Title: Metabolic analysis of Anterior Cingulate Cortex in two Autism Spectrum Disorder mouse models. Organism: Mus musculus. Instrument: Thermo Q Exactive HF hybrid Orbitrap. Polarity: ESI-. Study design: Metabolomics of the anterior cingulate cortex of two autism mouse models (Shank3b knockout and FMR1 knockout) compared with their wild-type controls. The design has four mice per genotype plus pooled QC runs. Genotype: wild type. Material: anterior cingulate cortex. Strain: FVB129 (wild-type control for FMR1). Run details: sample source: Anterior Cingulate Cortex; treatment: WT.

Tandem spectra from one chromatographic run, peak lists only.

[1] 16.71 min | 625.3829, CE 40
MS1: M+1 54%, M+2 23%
80.970 (4), 184.822 (2), 210.956 (6), 211.930 (3), 244.748 (3), 302.276 (8), 363.150 (36), 365.128 (7), 381.104 (3), 381.160 (100), 392.968 (3), 409.035 (3), 625.382 (22)

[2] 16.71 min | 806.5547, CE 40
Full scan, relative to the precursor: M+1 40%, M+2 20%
78.959 (65), 108.897 (25), 144.853 (24), 253.218 (43), 255.233 (58), 269.244 (24), 302.298 (100), 341.037 (24)

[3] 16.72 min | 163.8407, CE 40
106.134 (8), 115.067 (8), 115.083 (7), 144.033 (47), 147.095 (8), 163.841 (100)

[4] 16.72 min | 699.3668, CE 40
78.959 (41), 181.060 (20), 205.944 (22), 217.897 (25), 255.234 (28), 281.250 (76), 302.287 (100), 395.174 (40), 424.788 (20), 445.268 (23), 472.372 (22), 506.523 (18), 625.755 (22), 639.394 (25), 699.363 (82)

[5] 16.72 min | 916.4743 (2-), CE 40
152.995 (23), 169.902 (14), 213.789 (15), 228.372 (17), 241.012 (21), 283.265 (38), 285.131 (14), 290.090 (23), 302.274 (17), 302.306 (29), 819.654 (100), 899.523 (50), 916.472 (94), 1180.436 (16), 1210.005 (28), 1210.304 (32)

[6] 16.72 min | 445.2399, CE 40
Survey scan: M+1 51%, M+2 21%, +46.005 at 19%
350.123 (23), 445.240 (100)

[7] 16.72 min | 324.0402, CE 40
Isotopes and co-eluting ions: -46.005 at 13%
55.979 (84), 130.018 (100), 151.993 (75), 187.205 (89), 196.036 (76), 223.204 (84), 235.856 (83)

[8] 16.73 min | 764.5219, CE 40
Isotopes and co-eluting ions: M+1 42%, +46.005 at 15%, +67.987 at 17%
54.045 (16), 59.014 (14), 63.927 (16), 172.972 (16), 201.834 (17), 255.234 (29), 281.250 (45), 303.233 (100), 382.181 (18), 675.314 (21), 690.499 (18)

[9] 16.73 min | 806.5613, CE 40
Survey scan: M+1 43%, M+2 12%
59.066 (31), 78.959 (100), 216.876 (29), 253.218 (47), 255.234 (90), 302.282 (34), 330.790 (31), 533.188 (29), 560.931 (32)

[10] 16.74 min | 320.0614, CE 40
63.145 (47), 107.439 (53), 186.739 (60), 302.052 (60), 302.285 (100)

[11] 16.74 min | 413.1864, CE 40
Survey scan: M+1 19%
54.894 (7), 74.073 (7), 154.948 (26), 168.964 (100)

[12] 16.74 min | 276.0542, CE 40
130.018 (86), 131.014 (100), 144.033 (25), 145.030 (44), 232.047 (34), 233.043 (12), 244.031 (10), 258.044 (8), 276.055 (47)

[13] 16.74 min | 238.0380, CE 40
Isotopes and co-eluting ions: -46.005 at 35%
59.014 (100), 60.017 (16), 77.283 (9), 106.264 (9), 106.778 (9)

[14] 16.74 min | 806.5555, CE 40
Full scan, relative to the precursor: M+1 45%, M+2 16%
78.959 (40), 133.825 (40), 253.220 (43), 255.234 (100), 302.296 (60), 577.495 (45), 626.328 (38), 703.019 (39), 753.364 (42)

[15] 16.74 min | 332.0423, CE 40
166.158 (24), 302.282 (87), 314.031 (89), 332.040 (100)

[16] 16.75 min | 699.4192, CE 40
281.250 (100), 395.175 (40), 404.927 (31)

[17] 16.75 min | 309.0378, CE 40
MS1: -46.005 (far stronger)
74.958 (21), 95.082 (21), 177.017 (49), 302.297 (100)

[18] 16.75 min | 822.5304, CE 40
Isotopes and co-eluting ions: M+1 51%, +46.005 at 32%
78.959 (63), 129.919 (41), 283.264 (68), 302.290 (100), 316.297 (44), 763.614 (44), 790.870 (52)

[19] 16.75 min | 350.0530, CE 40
67.933 (43), 80.978 (45), 90.044 (44), 97.929 (45), 186.870 (44), 218.031 (100), 219.029 (80)

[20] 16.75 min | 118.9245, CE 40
78.400 (2), 101.924 (3), 114.186 (2), 118.925 (100)

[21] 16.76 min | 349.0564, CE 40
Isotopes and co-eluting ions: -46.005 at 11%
110.145 (78), 154.082 (80), 218.030 (100), 298.694 (86)

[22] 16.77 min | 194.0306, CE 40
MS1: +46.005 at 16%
59.014 (44), 130.017 (100), 145.119 (43), 174.025 (49), 176.020 (49)

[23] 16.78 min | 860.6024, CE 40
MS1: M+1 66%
78.959 (71), 101.139 (71), 287.300 (79), 325.295 (85), 608.401 (81), 791.704 (100)

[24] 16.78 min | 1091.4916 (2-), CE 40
290.090 (36), 442.483 (21), 749.050 (20), 941.396 (20), 1091.478 (100)

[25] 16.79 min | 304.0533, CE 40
129.021 (14), 130.018 (32), 173.013 (16), 173.028 (100), 174.024 (91), 175.020 (16), 286.042 (84), 287.039 (36), 304.052 (32)

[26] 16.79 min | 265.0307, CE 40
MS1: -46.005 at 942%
55.036 (3), 59.014 (3), 60.061 (3), 131.014 (25), 132.014 (3), 133.010 (100), 134.009 (3), 221.024 (20), 247.021 (6), 265.033 (25)

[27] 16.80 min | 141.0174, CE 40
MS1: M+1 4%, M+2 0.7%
50.490 (5), 59.014 (100), 97.311 (5)

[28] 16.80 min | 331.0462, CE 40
53.127 (20), 54.529 (16), 117.362 (17), 174.710 (18), 313.036 (60), 319.775 (19), 331.045 (100)

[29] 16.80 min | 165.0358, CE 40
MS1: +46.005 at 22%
56.943 (13), 79.815 (13), 84.132 (15), 86.385 (13), 139.367 (13), 145.030 (100), 149.010 (29)

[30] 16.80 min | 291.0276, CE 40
59.088 (19), 131.015 (42), 144.158 (21), 145.029 (40), 159.028 (19), 243.789 (18), 291.028 (100)

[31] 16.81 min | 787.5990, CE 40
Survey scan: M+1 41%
78.959 (100), 112.951 (11), 168.043 (31), 531.975 (13), 588.163 (13), 713.557 (52)

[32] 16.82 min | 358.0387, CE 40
61.045 (17), 69.972 (18), 80.973 (23), 314.030 (44), 358.037 (100)

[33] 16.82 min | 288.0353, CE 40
258.032 (4), 258.847 (4), 269.018 (4), 288.036 (100)

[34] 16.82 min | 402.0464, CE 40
69.005 (41), 225.758 (43), 384.035 (100), 402.044 (59)

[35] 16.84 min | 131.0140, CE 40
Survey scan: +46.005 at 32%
72.288 (9), 115.921 (57), 131.014 (100)

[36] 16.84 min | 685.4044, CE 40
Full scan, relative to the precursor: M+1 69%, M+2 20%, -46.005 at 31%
302.306 (100), 317.344 (49), 369.950 (60), 381.160 (71), 423.111 (44), 479.337 (48), 510.192 (49)

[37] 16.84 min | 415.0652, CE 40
50.495 (85), 83.943 (80), 93.698 (89), 113.563 (90), 121.627 (88), 141.694 (86), 186.935 (100)

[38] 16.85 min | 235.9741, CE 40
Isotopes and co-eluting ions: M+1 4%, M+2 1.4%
59.014 (100), 60.017 (2), 191.985 (7), 208.951 (3), 235.974 (4)

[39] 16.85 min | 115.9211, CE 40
99.926 (40), 100.926 (1), 115.921 (100)

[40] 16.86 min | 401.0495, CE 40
71.002 (16), 105.898 (16), 151.965 (18), 302.292 (36), 361.013 (18), 383.040 (100), 401.048 (32)

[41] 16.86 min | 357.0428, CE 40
119.139 (11), 224.901 (12), 313.033 (21), 357.043 (100)

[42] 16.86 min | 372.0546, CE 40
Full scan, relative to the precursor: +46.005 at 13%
97.024 (36), 101.136 (46), 268.242 (40), 302.283 (90), 328.051 (54), 372.056 (100)

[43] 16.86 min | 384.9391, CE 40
59.014 (100), 176.075 (21), 207.979 (29), 285.696 (22)

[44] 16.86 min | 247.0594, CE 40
72.936 (12), 115.021 (56), 142.926 (13), 225.195 (12), 247.061 (100)

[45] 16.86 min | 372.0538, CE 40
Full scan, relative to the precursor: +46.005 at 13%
164.909 (25), 285.048 (25), 328.048 (66), 372.053 (100)

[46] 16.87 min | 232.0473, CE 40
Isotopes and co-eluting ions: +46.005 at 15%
59.014 (3), 86.011 (2), 87.007 (5), 101.023 (2), 130.018 (1), 143.925 (3), 232.047 (100)

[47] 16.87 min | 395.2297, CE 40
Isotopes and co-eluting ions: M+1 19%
59.014 (100), 83.075 (46), 140.969 (40), 189.977 (35), 220.866 (40), 268.200 (37), 358.045 (43)

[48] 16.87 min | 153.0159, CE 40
53.671 (3), 65.783 (4), 113.669 (4), 133.010 (100), 153.016 (18)

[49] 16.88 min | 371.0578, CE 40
59.014 (37), 327.053 (29), 364.356 (24), 371.058 (100)

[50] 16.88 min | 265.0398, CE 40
59.014 (3), 128.098 (2), 131.014 (25), 133.009 (100), 134.018 (2), 167.975 (2), 219.029 (2), 221.024 (23), 245.026 (4), 245.164 (2), 247.021 (9)

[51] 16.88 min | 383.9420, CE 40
59.014 (100), 102.870 (34), 207.981 (33), 227.138 (29), 235.974 (47), 302.287 (57), 333.082 (30)

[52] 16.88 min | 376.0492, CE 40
67.303 (65), 68.573 (63), 73.598 (67), 81.440 (72), 90.831 (64), 96.400 (56), 101.242 (56), 122.734 (60), 127.819 (58), 140.356 (57), 150.622 (63), 358.038 (100)

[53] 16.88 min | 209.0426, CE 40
59.014 (100), 129.910 (35), 131.015 (33), 191.002 (32)

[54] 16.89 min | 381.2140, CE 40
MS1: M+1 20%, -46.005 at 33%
59.014 (100), 302.303 (51), 335.919 (47), 376.793 (44)

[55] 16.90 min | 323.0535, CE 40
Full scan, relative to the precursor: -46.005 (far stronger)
157.831 (54), 209.812 (47), 302.289 (100), 305.048 (55)

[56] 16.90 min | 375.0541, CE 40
50.234 (81), 60.533 (70), 74.823 (83), 76.456 (76), 114.175 (100), 130.571 (79), 138.898 (83), 148.852 (81)

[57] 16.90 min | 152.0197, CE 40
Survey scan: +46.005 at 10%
67.175 (4), 132.013 (100), 133.010 (39), 152.019 (16)

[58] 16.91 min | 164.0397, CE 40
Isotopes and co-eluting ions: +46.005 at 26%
100.894 (19), 106.907 (19), 126.058 (17), 144.033 (100), 145.030 (27)

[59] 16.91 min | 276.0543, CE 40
58.000 (3), 76.068 (2), 118.979 (3), 130.018 (86), 131.014 (100), 132.014 (3), 144.033 (35), 145.030 (41), 216.100 (3), 232.047 (30), 233.043 (11), 244.029 (8), 258.044 (11), 276.054 (49)

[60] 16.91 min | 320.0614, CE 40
131.014 (27), 174.025 (54), 175.021 (64), 188.040 (42), 189.037 (26), 288.036 (44), 302.051 (100), 320.060 (27)

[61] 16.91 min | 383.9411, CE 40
59.014 (100), 61.983 (24), 101.133 (32), 235.974 (60), 302.268 (34), 302.304 (51), 318.169 (25)

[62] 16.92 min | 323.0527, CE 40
105.030 (100), 125.424 (97), 149.121 (98)

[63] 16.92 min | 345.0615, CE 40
74.948 (35), 125.532 (32), 132.252 (35), 345.063 (100)
